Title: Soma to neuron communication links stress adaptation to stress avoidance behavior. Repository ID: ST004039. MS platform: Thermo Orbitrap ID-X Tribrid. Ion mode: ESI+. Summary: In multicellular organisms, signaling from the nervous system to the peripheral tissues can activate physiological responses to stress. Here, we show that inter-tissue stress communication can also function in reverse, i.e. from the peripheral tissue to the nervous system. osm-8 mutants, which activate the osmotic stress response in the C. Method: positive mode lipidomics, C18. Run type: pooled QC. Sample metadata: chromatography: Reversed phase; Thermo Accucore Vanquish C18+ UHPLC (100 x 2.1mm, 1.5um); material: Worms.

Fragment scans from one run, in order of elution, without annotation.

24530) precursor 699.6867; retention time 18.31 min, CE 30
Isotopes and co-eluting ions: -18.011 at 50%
88.112 | 66; 113.048 | 57; 250.253 | 100

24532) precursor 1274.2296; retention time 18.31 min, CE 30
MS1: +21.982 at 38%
250.253 | 100; 351.336 | 21; 631.504 | 24; 1261.232 | 25

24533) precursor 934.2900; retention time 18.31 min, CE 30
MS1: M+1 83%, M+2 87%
136.045 | 80; 153.858 | 80; 169.903 | 97; 293.207 | 96; 883.030 | 100

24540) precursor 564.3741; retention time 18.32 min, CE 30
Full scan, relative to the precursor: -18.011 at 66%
88.112 | 100; 89.688 | 18; 92.557 | 18; 178.399 | 18; 261.196 | 19

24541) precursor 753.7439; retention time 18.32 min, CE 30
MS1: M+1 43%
86.308 | 24; 102.128 | 62; 108.181 | 26; 112.506 | 25; 130.650 | 25; 162.817 | 29; 674.609 | 100

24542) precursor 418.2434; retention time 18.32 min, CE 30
74.097 | 30; 88.112 | 100; 100.951 | 27; 102.128 | 26; 184.900 | 25; 357.065 | 26; 411.435 | 26

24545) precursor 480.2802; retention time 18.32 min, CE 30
88.112 | 100; 89.042 | 16; 258.786 | 15; 288.785 | 16

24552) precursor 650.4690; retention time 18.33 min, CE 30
88.112 | 6; 433.847 | 5; 442.297 | 5; 443.295 | 8; 444.302 | 6; 587.349 | 4; 650.467 | 100

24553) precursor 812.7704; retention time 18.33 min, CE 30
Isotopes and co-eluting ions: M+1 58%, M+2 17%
88.112 | 100; 184.075 | 9; 240.121 | 5; 680.709 | 6; 803.555 | 6

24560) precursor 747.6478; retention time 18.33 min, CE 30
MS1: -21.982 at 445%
83.072 | 7; 89.060 | 4; 305.380 | 3; 341.740 | 3; 687.633 | 3; 747.645 | 100

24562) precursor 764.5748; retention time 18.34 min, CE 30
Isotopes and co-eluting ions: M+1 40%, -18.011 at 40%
102.128 | 100; 167.144 | 5; 360.296 | 5; 390.703 | 5; 411.502 | 6; 535.829 | 6; 652.372 | 6

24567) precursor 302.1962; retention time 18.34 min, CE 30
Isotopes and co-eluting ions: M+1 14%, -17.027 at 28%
50.044 | 89; 97.876 | 84; 104.041 | 100; 117.957 | 89; 164.874 | 82; 179.054 | 98

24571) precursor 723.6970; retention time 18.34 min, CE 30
102.128 | 100; 157.843 | 46; 158.831 | 42; 262.284 | 44; 298.354 | 45

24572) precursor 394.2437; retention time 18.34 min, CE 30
88.112 | 100; 100.054 | 41; 123.892 | 40; 133.085 | 49; 159.205 | 47; 173.123 | 38; 195.122 | 52; 217.272 | 41; 293.797 | 51; 339.783 | 46

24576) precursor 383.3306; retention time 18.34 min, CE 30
137.058 | 18; 140.071 | 16; 153.942 | 18; 321.024 | 17; 330.010 | 17; 346.709 | 18; 383.330 | 100

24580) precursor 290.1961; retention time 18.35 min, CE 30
69.877 | 31; 73.526 | 32; 85.529 | 32; 169.086 | 100; 171.747 | 30; 205.481 | 32; 227.127 | 32

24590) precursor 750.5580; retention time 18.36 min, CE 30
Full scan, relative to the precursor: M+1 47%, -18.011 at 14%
88.112 | 100; 150.055 | 5; 570.592 | 4

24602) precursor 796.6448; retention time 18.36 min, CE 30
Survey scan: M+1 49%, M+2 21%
123.117 | 56; 184.074 | 56; 227.221 | 40; 328.142 | 54; 477.392 | 100; 579.394 | 42; 750.295 | 47

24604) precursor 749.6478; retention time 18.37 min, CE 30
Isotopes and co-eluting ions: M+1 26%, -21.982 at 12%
88.112 | 100; 95.856 | 7; 337.341 | 7

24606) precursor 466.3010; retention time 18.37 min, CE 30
88.112 | 100; 131.137 | 59; 198.823 | 45; 249.163 | 46; 304.004 | 54

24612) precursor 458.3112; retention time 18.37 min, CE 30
54.610 | 19; 59.060 | 31; 88.112 | 100; 102.128 | 31

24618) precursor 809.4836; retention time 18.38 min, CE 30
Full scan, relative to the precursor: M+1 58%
89.943 | 6; 104.083 | 1; 184.074 | 2; 445.331 | 1; 453.143 | 2; 509.202 | 7; 565.263 | 3; 621.322 | 5; 644.011 | 1; 753.423 | 3; 809.483 | 100

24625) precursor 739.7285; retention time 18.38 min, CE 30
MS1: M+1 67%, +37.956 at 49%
88.112 | 80; 113.060 | 100; 173.081 | 44; 319.301 | 33; 387.966 | 27

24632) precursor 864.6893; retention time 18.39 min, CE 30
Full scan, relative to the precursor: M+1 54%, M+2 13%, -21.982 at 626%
96.077 | 5; 184.073 | 3; 207.632 | 1; 864.688 | 100

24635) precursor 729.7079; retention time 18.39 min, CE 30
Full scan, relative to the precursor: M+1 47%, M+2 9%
117.197 | 91; 178.377 | 100

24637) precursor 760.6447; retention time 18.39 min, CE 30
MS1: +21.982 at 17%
133.086 | 57; 184.073 | 100; 483.208 | 43; 645.958 | 43; 675.145 | 46

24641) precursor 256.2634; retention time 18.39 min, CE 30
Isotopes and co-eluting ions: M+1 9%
61.974 | 12; 103.026 | 13; 175.089 | 13; 194.009 | 16; 256.263 | 100

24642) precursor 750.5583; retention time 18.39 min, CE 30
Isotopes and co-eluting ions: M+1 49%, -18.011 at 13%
88.112 | 100; 253.655 | 3; 287.097 | 3

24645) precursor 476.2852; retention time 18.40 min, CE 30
59.060 | 40; 69.946 | 29; 88.112 | 100; 122.830 | 30; 141.955 | 30; 261.861 | 31; 328.286 | 33

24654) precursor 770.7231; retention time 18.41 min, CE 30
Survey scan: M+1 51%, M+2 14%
170.938 | 76; 200.973 | 89; 528.709 | 86; 588.960 | 100; 620.112 | 97; 668.626 | 81

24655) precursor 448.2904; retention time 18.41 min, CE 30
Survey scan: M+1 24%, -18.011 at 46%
59.060 | 13; 66.370 | 10; 78.405 | 9; 86.802 | 11; 88.112 | 100; 96.655 | 10; 117.188 | 9; 167.594 | 10; 228.330 | 10; 376.749 | 10

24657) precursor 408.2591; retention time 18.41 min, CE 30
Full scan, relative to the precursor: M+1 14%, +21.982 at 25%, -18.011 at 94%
53.424 | 72; 57.757 | 85; 69.809 | 99; 76.204 | 78; 88.112 | 100; 113.041 | 83; 252.746 | 85

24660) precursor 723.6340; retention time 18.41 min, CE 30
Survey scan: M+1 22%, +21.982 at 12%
182.933 | 99; 434.215 | 100; 474.769 | 90; 607.928 | 79

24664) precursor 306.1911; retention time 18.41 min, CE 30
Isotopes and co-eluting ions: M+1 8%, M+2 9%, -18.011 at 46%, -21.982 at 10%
66.099 | 83; 157.148 | 100; 233.251 | 92; 235.933 | 95

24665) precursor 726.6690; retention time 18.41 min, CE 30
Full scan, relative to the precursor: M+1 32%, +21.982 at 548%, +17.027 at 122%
83.049 | 28; 85.065 | 29; 95.049 | 30; 113.060 | 100; 173.081 | 42; 238.149 | 30; 255.207 | 26

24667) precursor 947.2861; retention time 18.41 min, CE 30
161.346 | 90; 245.744 | 100; 339.555 | 86

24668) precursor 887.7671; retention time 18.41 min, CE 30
326.256 | 100; 326.909 | 75; 452.704 | 93; 700.877 | 88

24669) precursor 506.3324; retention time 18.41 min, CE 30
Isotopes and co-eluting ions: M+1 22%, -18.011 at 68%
59.060 | 22; 88.112 | 100; 180.022 | 17; 271.881 | 17

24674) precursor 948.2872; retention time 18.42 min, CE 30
103.403 | 89; 814.098 | 100

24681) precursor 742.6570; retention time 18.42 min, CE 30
83.837 | 17; 88.112 | 21; 101.358 | 17; 113.059 | 100; 173.081 | 47

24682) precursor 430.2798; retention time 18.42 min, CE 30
66.915 | 24; 88.112 | 100; 113.006 | 20; 131.896 | 21; 205.009 | 24; 206.016 | 20; 405.470 | 19

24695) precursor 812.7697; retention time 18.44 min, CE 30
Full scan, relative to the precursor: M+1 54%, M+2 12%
88.112 | 99; 104.452 | 37; 106.274 | 38; 120.367 | 35; 123.323 | 42; 164.009 | 41; 184.074 | 100

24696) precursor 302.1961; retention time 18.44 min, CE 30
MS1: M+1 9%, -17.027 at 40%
51.205 | 100; 53.567 | 79; 73.104 | 83; 92.104 | 98; 123.364 | 89

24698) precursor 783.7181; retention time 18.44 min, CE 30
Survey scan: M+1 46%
184.075 | 95; 315.235 | 88; 454.697 | 93; 723.243 | 100

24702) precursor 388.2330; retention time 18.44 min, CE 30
59.060 | 18; 64.603 | 11; 78.439 | 12; 88.112 | 100; 99.536 | 12; 109.447 | 12

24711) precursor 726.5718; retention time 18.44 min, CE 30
88.112 | 29; 106.890 | 30; 113.060 | 100

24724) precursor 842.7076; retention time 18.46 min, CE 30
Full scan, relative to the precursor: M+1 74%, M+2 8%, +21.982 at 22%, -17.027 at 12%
90.908 | 18; 96.994 | 17; 184.073 | 47; 244.187 | 19; 250.252 | 100; 259.762 | 20; 411.674 | 21; 644.632 | 29; 788.436 | 25; 842.699 | 32

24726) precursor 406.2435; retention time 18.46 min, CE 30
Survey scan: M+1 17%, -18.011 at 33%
68.951 | 31; 88.112 | 100; 185.211 | 27; 199.889 | 34; 208.834 | 29

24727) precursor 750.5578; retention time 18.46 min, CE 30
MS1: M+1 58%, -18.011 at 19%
88.112 | 100; 237.030 | 3; 432.204 | 3; 567.390 | 4; 750.568 | 8

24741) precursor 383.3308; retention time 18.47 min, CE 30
88.112 | 27; 222.833 | 15; 282.174 | 13; 342.389 | 13; 383.332 | 100

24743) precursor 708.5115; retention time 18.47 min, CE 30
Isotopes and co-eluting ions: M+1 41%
95.085 | 24; 409.332 | 20; 439.206 | 17; 449.363 | 34; 495.267 | 100; 551.328 | 78; 561.488 | 19; 589.523 | 16; 607.392 | 71; 663.458 | 27

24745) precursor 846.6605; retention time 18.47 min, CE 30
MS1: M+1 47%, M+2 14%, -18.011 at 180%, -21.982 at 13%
91.054 | 16; 142.014 | 16; 144.969 | 14; 184.073 | 100; 566.608 | 17

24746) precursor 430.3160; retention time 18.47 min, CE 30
59.060 | 22; 74.714 | 16; 84.138 | 14; 88.112 | 100; 129.928 | 14; 134.639 | 14; 141.284 | 16; 267.411 | 16; 268.388 | 17

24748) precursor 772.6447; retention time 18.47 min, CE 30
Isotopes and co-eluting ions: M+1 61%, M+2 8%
88.112 | 100; 151.693 | 30; 184.073 | 72; 205.282 | 32

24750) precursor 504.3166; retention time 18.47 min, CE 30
58.712 | 19; 60.209 | 17; 82.761 | 19; 88.112 | 100; 88.672 | 20; 283.320 | 19

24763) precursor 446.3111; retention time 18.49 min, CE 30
88.112 | 100; 102.128 | 27; 170.220 | 13; 254.766 | 15

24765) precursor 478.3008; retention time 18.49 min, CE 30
88.112 | 100

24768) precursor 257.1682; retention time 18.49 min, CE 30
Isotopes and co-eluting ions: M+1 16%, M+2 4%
73.668 | 13; 82.729 | 15; 92.493 | 12; 208.563 | 12; 231.601 | 15; 257.167 | 100

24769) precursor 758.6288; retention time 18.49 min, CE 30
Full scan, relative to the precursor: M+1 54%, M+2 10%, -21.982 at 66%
159.080 | 86; 159.116 | 98; 184.072 | 100; 281.243 | 77; 485.737 | 68

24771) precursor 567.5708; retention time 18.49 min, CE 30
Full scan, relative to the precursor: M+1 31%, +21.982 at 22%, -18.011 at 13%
61.088 | 39; 69.070 | 37; 71.085 | 61; 83.012 | 37; 83.086 | 66; 85.101 | 37; 88.112 | 63; 97.101 | 100; 111.117 | 83; 216.058 | 42; 345.412 | 32
